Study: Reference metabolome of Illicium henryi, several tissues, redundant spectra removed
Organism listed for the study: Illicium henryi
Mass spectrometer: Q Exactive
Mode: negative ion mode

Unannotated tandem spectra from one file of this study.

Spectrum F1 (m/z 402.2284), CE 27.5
# intense (above 33% of base peak)
61.9883
# moderate (8-33%)
163.1130
# faint (below 8%)
339.2337

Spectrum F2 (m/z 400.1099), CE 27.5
# intense (above 33% of base peak)
61.9883
# moderate (8-33%)
96.9602
# faint (below 8%)
59.0139

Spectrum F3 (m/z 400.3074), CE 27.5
# intense (above 33% of base peak)
54.9488 / 63.4875 / 69.9780 / 108.2166 / 109.2989 / 111.1666 / 195.6913 / 397.5521

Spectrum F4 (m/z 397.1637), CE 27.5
# intense (above 33% of base peak)
199.1341
# moderate (8-33%)
397.1599
# faint (below 8%)
92.1077 / 184.1280 / 197.1175 / 222.9874 / 383.8589

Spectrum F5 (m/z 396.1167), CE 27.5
# intense (above 33% of base peak)
99.9258 / 118.8997 / 396.1166
# moderate (8-33%)
115.9207 / 116.9286 / 134.8948 / 135.9026 / 360.1401
# faint (below 8%)
141.9364 / 150.8893 / 167.1931 / 222.2733 / 277.2170 / 278.2193

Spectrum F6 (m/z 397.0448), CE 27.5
# intense (above 33% of base peak)
96.9601
# faint (below 8%)
78.9591 / 79.9573

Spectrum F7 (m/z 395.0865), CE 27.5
# intense (above 33% of base peak)
96.9601
# faint (below 8%)
59.0138 / 71.0138 / 78.9590 / 79.9574 / 89.0244 / 93.0345 / 98.9558 / 117.0193 / 137.0242 / 155.0347 / 189.0400 / 335.0972

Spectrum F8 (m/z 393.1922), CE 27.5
# intense (above 33% of base peak)
59.0139 / 147.0453

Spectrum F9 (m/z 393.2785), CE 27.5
# intense (above 33% of base peak)
67.9699 / 74.8854 / 80.8690 / 83.0938 / 172.1511

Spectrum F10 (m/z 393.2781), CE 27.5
# intense (above 33% of base peak)
58.8377 / 70.0776 / 71.6088 / 75.6797 / 83.3310 / 93.1407 / 98.7532 / 101.1775 / 104.5934 / 132.5675 / 331.5086

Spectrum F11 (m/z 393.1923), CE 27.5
# intense (above 33% of base peak)
59.0138
# faint (below 8%)
61.9882 / 147.0453

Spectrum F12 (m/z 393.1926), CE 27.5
# intense (above 33% of base peak)
59.0139
# faint (below 8%)
147.0453

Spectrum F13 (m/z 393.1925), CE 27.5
# intense (above 33% of base peak)
59.0139
# moderate (8-33%)
147.0453

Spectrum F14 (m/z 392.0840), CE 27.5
# intense (above 33% of base peak)
61.9884
# moderate (8-33%)
167.0352
# faint (below 8%)
123.0451

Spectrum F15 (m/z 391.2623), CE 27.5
# intense (above 33% of base peak)
59.0140
# faint (below 8%)
76.0068 / 123.8781 / 187.7934 / 313.2528

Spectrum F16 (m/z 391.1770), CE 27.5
# intense (above 33% of base peak)
59.0139

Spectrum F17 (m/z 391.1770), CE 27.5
# intense (above 33% of base peak)
59.0138
# faint (below 8%)
111.0824 / 147.0451

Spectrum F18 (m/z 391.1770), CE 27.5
# intense (above 33% of base peak)
59.0138
# faint (below 8%)
111.0824 / 147.0451

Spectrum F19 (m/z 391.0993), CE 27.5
# intense (above 33% of base peak)
61.9883
# faint (below 8%)
59.0139

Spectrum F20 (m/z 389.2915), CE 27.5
# intense (above 33% of base peak)
59.0139

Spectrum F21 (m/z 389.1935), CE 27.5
# intense (above 33% of base peak)
61.9883
# moderate (8-33%)
59.0138

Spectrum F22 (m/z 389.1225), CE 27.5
# intense (above 33% of base peak)
82.9541 / 96.9601 / 108.0219 / 123.0453 / 152.0115 / 167.0352 / 389.1218
# faint (below 8%)
110.9704 / 142.0630 / 221.8024 / 328.8310 / 383.1979

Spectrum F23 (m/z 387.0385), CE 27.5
# intense (above 33% of base peak)
96.9599
# faint (below 8%)
78.9589 / 79.9574

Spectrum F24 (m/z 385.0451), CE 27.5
# intense (above 33% of base peak)
96.9601
# faint (below 8%)
78.9592 / 79.9574

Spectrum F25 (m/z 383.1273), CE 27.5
# intense (above 33% of base peak)
59.0138
# faint (below 8%)
53.9045 / 69.0347 / 78.9596 / 231.1645 / 309.2072

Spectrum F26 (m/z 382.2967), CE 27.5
# intense (above 33% of base peak)
59.0138

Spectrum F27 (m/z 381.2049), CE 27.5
# intense (above 33% of base peak)
299.2019
# moderate (8-33%)
59.0138 / 381.2045
# faint (below 8%)
217.0041 / 300.2068 / 375.7706

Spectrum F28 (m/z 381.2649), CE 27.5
# intense (above 33% of base peak)
59.0139
# moderate (8-33%)
217.0032
# faint (below 8%)
174.9918 / 201.0258

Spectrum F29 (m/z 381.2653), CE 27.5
# intense (above 33% of base peak)
59.0138
# faint (below 8%)
174.9923 / 217.0030 / 321.2059

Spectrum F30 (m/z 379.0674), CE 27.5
# intense (above 33% of base peak)
88.9882
# moderate (8-33%)
60.9932

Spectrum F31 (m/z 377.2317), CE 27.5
# intense (above 33% of base peak)
59.0139 / 295.2282
# moderate (8-33%)
195.1393 / 277.2177 / 377.2317
# faint (below 8%)
83.0504 / 97.0664 / 113.0973 / 139.0403 / 142.0762 / 183.1391 / 317.1303 / 322.8026 / 365.8936

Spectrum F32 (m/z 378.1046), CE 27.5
# intense (above 33% of base peak)
61.9884
# faint (below 8%)
59.0139 / 96.9601

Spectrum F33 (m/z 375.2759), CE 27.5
# intense (above 33% of base peak)
59.0138
# faint (below 8%)
92.1012 / 111.0817 / 221.1192

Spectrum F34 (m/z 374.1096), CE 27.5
# intense (above 33% of base peak)
61.9884
# faint (below 8%)
59.0137 / 96.9604

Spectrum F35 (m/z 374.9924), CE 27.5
# intense (above 33% of base peak)
59.0138 / 174.9925 / 217.0034
# moderate (8-33%)
116.9289
# faint (below 8%)
72.9540 / 92.1070 / 109.0285 / 166.9102 / 304.0008

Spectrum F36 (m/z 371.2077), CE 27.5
# intense (above 33% of base peak)
59.0139

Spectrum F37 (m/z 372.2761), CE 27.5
# intense (above 33% of base peak)
53.7510 / 64.3464 / 78.1589 / 80.3771 / 95.6286 / 117.4676 / 123.4053 / 196.6002 / 315.7592 / 363.3000

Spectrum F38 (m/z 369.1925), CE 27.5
# intense (above 33% of base peak)
59.0139
# faint (below 8%)
96.9601 / 247.0616 / 251.1653

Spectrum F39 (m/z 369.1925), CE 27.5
# intense (above 33% of base peak)
59.0139
# faint (below 8%)
96.9601 / 247.0616 / 251.1653

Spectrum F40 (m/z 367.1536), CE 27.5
# intense (above 33% of base peak)
96.9600
# moderate (8-33%)
59.0140 / 61.9884 / 63.0834 / 68.8887 / 78.9594 / 96.9697 / 134.8706 / 141.0138 / 328.4077

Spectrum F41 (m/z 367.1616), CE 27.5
# intense (above 33% of base peak)
59.0139 / 61.9884 / 71.0138 / 85.0296 / 96.9600 / 101.0245 / 167.0716 / 235.1191 / 367.1591
# moderate (8-33%)
73.0296 / 89.0246 / 113.0245 / 130.0662 / 145.0874

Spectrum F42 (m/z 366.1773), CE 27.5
# intense (above 33% of base peak)
61.9883
# faint (below 8%)
96.9601

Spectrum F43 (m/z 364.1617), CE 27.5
# intense (above 33% of base peak)
61.9884
# faint (below 8%)
59.0139 / 151.0034 / 301.0349

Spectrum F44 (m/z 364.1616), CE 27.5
# intense (above 33% of base peak)
61.9883

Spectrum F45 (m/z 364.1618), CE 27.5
# intense (above 33% of base peak)
61.9884
# faint (below 8%)
59.0138

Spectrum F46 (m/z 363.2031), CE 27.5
# intense (above 33% of base peak)
59.0139
# faint (below 8%)
61.9883 / 71.0138

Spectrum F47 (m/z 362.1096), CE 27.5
# intense (above 33% of base peak)
61.9883
# faint (below 8%)
59.0138

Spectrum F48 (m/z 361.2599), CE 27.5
# intense (above 33% of base peak)
59.0139

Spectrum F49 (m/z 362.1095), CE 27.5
# intense (above 33% of base peak)
61.9883
# faint (below 8%)
59.0138 / 137.0607 / 138.0639

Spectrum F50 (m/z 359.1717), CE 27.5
# intense (above 33% of base peak)
59.0139
# faint (below 8%)
299.1520

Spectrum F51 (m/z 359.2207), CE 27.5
# intense (above 33% of base peak)
277.2175
# moderate (8-33%)
59.0138 / 359.2211

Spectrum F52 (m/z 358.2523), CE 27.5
# intense (above 33% of base peak)
59.0139 / 70.0056 / 71.8809 / 101.9055 / 122.0374 / 145.0083 / 219.1348 / 326.7978

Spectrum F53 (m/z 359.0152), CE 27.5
# intense (above 33% of base peak)
59.0139 / 217.0033
# moderate (8-33%)
174.9926 / 201.0258
# faint (below 8%)
132.9819 / 156.9998 / 157.0354 / 159.0151 / 359.0162

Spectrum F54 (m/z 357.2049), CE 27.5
# intense (above 33% of base peak)
167.1078
# moderate (8-33%)
357.2051
# faint (below 8%)
59.0139

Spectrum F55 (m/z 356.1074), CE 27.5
# intense (above 33% of base peak)
134.0375 / 135.0408 / 194.0536
# moderate (8-33%)
61.9884 / 149.0610 / 150.0643 / 178.0272 / 179.0306 / 193.0498
# faint (below 8%)
59.0139 / 137.0244 / 191.0562 / 192.0600 / 293.1247

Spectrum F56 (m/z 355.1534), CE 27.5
# intense (above 33% of base peak)
149.0609 / 193.0502 / 218.0581
# moderate (8-33%)
59.0139 / 151.0035
# faint (below 8%)
69.8913 / 90.0982 / 107.0147 / 200.0170

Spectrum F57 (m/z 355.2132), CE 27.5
# intense (above 33% of base peak)
59.0139
# faint (below 8%)
267.1791

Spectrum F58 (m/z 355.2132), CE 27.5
# intense (above 33% of base peak)
59.0139
# faint (below 8%)
61.9884 / 191.1081

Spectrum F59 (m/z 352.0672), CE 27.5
# intense (above 33% of base peak)
61.9883
# faint (below 8%)
173.0453

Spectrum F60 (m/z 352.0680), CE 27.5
# intense (above 33% of base peak)
61.9884

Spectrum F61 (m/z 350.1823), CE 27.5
# intense (above 33% of base peak)
61.9883

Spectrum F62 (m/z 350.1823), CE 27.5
# intense (above 33% of base peak)
61.9884

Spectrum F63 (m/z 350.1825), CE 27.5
# intense (above 33% of base peak)
61.9883

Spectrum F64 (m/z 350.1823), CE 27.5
# intense (above 33% of base peak)
61.9884

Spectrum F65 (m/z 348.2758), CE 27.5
# intense (above 33% of base peak)
59.0138
# faint (below 8%)
61.9883

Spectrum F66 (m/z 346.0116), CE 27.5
# intense (above 33% of base peak)
61.9883
# moderate (8-33%)
59.0138 / 204.0000
# faint (below 8%)
60.0171 / 201.0254 / 202.0271 / 203.0228 / 204.0269

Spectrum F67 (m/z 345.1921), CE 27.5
# intense (above 33% of base peak)
59.0138

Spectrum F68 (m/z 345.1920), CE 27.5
# intense (above 33% of base peak)
59.0138

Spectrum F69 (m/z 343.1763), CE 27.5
# intense (above 33% of base peak)
59.0138

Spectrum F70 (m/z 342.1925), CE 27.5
# intense (above 33% of base peak)
59.0139

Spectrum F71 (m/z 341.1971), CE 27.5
# intense (above 33% of base peak)
59.0138

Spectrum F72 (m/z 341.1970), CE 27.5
# intense (above 33% of base peak)
59.0139
# faint (below 8%)
167.1080

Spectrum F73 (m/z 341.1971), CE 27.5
# intense (above 33% of base peak)
59.0139
# faint (below 8%)
253.1627

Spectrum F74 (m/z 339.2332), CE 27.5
# intense (above 33% of base peak)
163.1129 / 339.2336

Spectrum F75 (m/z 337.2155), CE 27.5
# intense (above 33% of base peak)
59.0139 / 96.9601 / 255.2329
# moderate (8-33%)
132.1758

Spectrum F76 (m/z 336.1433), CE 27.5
# intense (above 33% of base peak)
61.9883
# faint (below 8%)
84.0091 / 191.1433 / 207.1757 / 233.1541 / 336.1444

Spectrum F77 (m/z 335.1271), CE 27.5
# intense (above 33% of base peak)
59.0140 / 80.9169
# moderate (8-33%)
136.9944 / 145.8368

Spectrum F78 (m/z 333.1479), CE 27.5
# intense (above 33% of base peak)
61.9883 / 239.1660 / 251.1664
# moderate (8-33%)
59.0140 / 78.9191 / 205.1597 / 207.1758
# faint (below 8%)
153.1282 / 249.1492

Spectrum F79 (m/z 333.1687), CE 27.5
# intense (above 33% of base peak)
251.1655
# moderate (8-33%)
333.1690
# faint (below 8%)
59.0139 / 61.9886

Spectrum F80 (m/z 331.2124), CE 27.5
# intense (above 33% of base peak)
59.0138

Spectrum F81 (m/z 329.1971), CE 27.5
# intense (above 33% of base peak)
59.0138

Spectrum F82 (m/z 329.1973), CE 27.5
# intense (above 33% of base peak)
59.0139

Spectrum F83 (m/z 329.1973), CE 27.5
# intense (above 33% of base peak)
59.0138

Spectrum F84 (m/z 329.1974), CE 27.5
# intense (above 33% of base peak)
59.0139

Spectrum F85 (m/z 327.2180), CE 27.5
# intense (above 33% of base peak)
59.0139

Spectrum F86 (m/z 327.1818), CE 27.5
# intense (above 33% of base peak)
59.0139

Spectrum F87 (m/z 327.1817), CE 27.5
# intense (above 33% of base peak)
59.0139

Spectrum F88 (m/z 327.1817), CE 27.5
# intense (above 33% of base peak)
59.0139
# faint (below 8%)
193.1240

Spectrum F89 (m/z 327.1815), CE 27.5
# intense (above 33% of base peak)
59.0139

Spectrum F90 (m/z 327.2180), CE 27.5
# intense (above 33% of base peak)
59.0139

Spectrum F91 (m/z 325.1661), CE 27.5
# intense (above 33% of base peak)
59.0139
